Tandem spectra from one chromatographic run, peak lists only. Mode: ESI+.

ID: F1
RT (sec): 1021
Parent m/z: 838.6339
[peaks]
838.6395 | 100
777.4289 | 3
577.5202 | 2
483.3057 | 3
480.9483 | 3
380.1229 | 3
362.9327 | 4
319.2714 | 4
311.0961 | 3
243.1372 | 5
241.0053 | 5
217.1216 | 3
154.0903 | 4
106.9518 | 3

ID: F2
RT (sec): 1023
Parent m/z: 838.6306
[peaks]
838.6385 | 100
782.5523 | 4
740.7585 | 3
722.8636 | 3
678.6063 | 3
647.5013 | 6
639.9160 | 4
602.0603 | 6
535.0682 | 5
528.3176 | 4
457.1041 | 5
366.8561 | 4
354.9353 | 5
315.0441 | 4

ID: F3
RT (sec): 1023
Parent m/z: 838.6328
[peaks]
838.6417 | 100
835.5971 | 4
781.3972 | 4
658.5816 | 3
600.5013 | 3
583.7316 | 3
341.2996 | 5
337.1707 | 4
274.9782 | 4
182.1633 | 4
139.0963 | 4

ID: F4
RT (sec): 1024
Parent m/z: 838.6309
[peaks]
838.6428 | 100
748.8357 | 5
704.8202 | 4
608.3264 | 6
560.2719 | 7
510.3130 | 5
500.3115 | 5
484.1964 | 6
427.9699 | 4
358.0737 | 5
226.9485 | 5
194.0505 | 6
166.9791 | 5
59.0599 | 7

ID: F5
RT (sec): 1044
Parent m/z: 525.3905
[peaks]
525.3914 | 100
523.2416 | 5
509.3858 | 6
458.8411 | 6
327.1934 | 5
306.1810 | 5
185.1621 | 5
173.1336 | 7
172.9788 | 9
121.0635 | 8
86.0948 | 8
81.0697 | 13

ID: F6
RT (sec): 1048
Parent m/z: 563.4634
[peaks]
563.4650 | 100
370.7931 | 10
345.2337 | 13
294.1768 | 11
165.0926 | 10
123.1134 | 13
119.0828 | 11
112.1244 | 11
109.0647 | 13
97.0050 | 12
95.0835 | 14
90.9772 | 10
89.0718 | 11
83.0828 | 9

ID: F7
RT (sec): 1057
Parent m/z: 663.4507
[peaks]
663.4540 | 55
607.3897 | 17
552.3282 | 12
551.3298 | 20
497.2643 | 11
496.2709 | 51
495.2656 | 100
440.2141 | 23
439.2401 | 7
439.2054 | 94
423.3395 | 7
383.1427 | 33
128.9522 | 9
57.0688 | 13

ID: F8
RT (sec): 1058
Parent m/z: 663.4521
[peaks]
663.4559 | 61
608.3977 | 4
607.3947 | 13
552.3295 | 6
551.3256 | 10
496.2697 | 27
495.2660 | 100
440.2073 | 30
439.2044 | 57
383.1404 | 17
147.1157 | 6
59.0595 | 7
57.0691 | 16

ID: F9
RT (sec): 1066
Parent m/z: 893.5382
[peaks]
893.5431 | 29
617.2441 | 16
616.2531 | 16
615.2421 | 39
614.2390 | 31
587.2504 | 8
585.2102 | 9
583.2134 | 21
558.2278 | 14
557.2273 | 33
556.2327 | 33
555.2255 | 100
418.9332 | 8
99.1177 | 9

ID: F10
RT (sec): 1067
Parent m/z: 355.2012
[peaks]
355.2036 | 17
263.1376 | 25
247.1393 | 9
178.0878 | 7
112.0764 | 8
105.0720 | 7
103.0735 | 6
91.0544 | 86
87.0995 | 19
86.0970 | 100
84.0816 | 12
81.0690 | 6
62.9797 | 7
56.0485 | 6

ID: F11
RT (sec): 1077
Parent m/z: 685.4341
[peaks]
685.4392 | 100
429.0882 | 26
359.0219 | 12
342.0090 | 14
341.0212 | 23
295.0977 | 12
267.0005 | 18
226.0445 | 10
223.0743 | 11
221.0860 | 12
147.0673 | 25
95.0881 | 11
91.0574 | 16
73.0500 | 16

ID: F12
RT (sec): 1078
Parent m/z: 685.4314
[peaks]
685.4398 | 100
430.0884 | 11
429.0900 | 29
356.0613 | 16
355.0714 | 12
342.0168 | 19
341.0172 | 29
281.0480 | 12
225.0406 | 16
222.0866 | 13
221.0815 | 20
207.0345 | 19
149.0460 | 21
73.0466 | 55

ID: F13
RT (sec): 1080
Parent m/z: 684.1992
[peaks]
684.2033 | 69
430.0858 | 39
429.0867 | 57
359.0253 | 47
355.0697 | 30
341.0172 | 47
285.0098 | 34
281.0497 | 39
267.0023 | 39
221.0845 | 50
207.0314 | 69
149.0434 | 33
147.0668 | 50
73.0467 | 100

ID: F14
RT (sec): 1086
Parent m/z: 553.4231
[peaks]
553.4280 | 100
551.5033 | 15
546.4033 | 9
457.2555 | 10
418.9311 | 9
325.8297 | 11
312.3063 | 12
269.0020 | 11
247.2472 | 12
240.2345 | 10
157.0255 | 10
119.0475 | 8
69.0698 | 10
57.0697 | 13

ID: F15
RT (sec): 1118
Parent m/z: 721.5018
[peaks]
721.5123 | 11
719.6790 | 11
705.3760 | 7
661.9189 | 8
551.3381 | 8
517.7913 | 8
472.9062 | 8
277.0693 | 7
230.9349 | 7
226.9537 | 7
200.9509 | 8
167.0348 | 7
100.0819 | 12
59.0605 | 100

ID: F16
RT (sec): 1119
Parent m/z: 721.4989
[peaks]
721.5082 | 17
718.5781 | 6
662.2747 | 8
635.8522 | 7
594.2663 | 6
451.8914 | 6
438.9047 | 7
388.9508 | 6
226.9503 | 10
165.0547 | 7
128.9524 | 11
121.1039 | 6
60.0588 | 8
59.0604 | 100

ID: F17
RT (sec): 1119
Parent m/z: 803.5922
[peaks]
803.5962 | 100
785.5826 | 8
448.2949 | 7
419.1812 | 11
379.2206 | 12
328.2353 | 8
298.1868 | 9
271.1609 | 8
242.9178 | 8
240.9666 | 8
235.1277 | 8
188.0821 | 9
112.0872 | 16
93.0665 | 10

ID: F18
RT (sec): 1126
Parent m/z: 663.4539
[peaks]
663.4604 | 73
609.4023 | 10
607.3880 | 14
552.3272 | 8
551.3288 | 17
497.2704 | 16
496.2700 | 57
495.2655 | 100
440.2092 | 19
439.2043 | 86
383.1423 | 19
327.0838 | 11
123.1152 | 10
57.0691 | 15

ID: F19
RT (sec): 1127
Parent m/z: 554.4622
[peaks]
554.4604 | 100
540.4183 | 25
519.3425 | 23
512.7949 | 24
386.8479 | 31
351.2055 | 30
283.1734 | 25
235.0967 | 32
205.1597 | 21
202.1674 | 19
194.9603 | 19
90.9771 | 28
80.9463 | 23
59.0603 | 25

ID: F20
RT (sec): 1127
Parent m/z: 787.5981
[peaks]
787.6052 | 100
515.1484 | 8
435.9944 | 11
384.8891 | 9
323.1660 | 12
281.0481 | 8
235.0521 | 19
226.9480 | 11
206.9184 | 7
184.0750 | 12
157.1582 | 10
151.0734 | 13
123.1181 | 9
77.0466 | 12

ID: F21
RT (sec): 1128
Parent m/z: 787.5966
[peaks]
787.6029 | 100
740.7916 | 6
405.2729 | 7
283.1739 | 6
278.9787 | 8
234.7956 | 7
226.9492 | 15
184.0766 | 8
182.8863 | 7
167.0717 | 10
164.0042 | 8
158.9621 | 6
147.0819 | 8
90.9759 | 17

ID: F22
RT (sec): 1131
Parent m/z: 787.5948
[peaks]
787.6035 | 100
785.6573 | 7
577.2852 | 9
351.0955 | 8
348.8698 | 7
277.0742 | 7
267.2294 | 8
253.0638 | 10
246.2362 | 6
227.0998 | 9
226.9523 | 9
165.0540 | 8
152.0790 | 12
83.0869 | 8

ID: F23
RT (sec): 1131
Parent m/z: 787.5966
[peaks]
787.6016 | 100
785.6296 | 5
722.4633 | 5
362.2253 | 5
339.1493 | 8
281.0494 | 6
243.9404 | 5
227.1229 | 5
214.9669 | 7
175.0995 | 8
167.0060 | 5
132.9977 | 6
121.1007 | 10
97.0972 | 7

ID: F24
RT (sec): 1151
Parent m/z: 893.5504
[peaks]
893.5574 | 16
616.2618 | 9
615.2563 | 16
541.2479 | 7
540.2459 | 44
539.2407 | 100

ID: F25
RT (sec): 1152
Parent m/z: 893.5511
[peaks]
893.5581 | 22
616.2587 | 6
615.2549 | 10
614.2510 | 4
583.2353 | 5
541.2497 | 7
540.2451 | 35
539.2410 | 100

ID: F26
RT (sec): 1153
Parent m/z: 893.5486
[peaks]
893.5580 | 10
616.2601 | 6
615.2598 | 14
540.2445 | 33
539.2419 | 100

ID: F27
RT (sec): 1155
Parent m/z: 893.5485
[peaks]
893.5549 | 12
616.2673 | 5
615.2606 | 13
540.2468 | 35
539.2407 | 100

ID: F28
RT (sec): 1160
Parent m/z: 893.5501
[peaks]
893.5558 | 9
616.2675 | 7
615.2616 | 9
541.2452 | 9
540.2477 | 46
539.2415 | 100

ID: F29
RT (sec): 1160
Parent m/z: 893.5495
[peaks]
893.5604 | 17
616.2606 | 5
615.2579 | 14
541.2457 | 7
540.2449 | 48
539.2419 | 100

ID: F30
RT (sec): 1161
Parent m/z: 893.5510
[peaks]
893.5529 | 15
616.2643 | 9
615.2600 | 9
570.2599 | 4
555.2387 | 6
541.2453 | 11
540.2428 | 60
539.2406 | 100
219.1852 | 5
197.0775 | 4

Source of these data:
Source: Nepenthes x ventrata
Instrument: Bruker Daltonics maXis series
Study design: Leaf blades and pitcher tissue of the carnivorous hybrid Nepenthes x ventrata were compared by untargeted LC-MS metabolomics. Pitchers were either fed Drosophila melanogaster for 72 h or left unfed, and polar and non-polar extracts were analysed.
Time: 72 h
Treatment: fed Drosophila melanogaster
Method: diluted 1:10 injection, positive mode
Material: leaf blade
Extract: non-polar (MTBE)
Study: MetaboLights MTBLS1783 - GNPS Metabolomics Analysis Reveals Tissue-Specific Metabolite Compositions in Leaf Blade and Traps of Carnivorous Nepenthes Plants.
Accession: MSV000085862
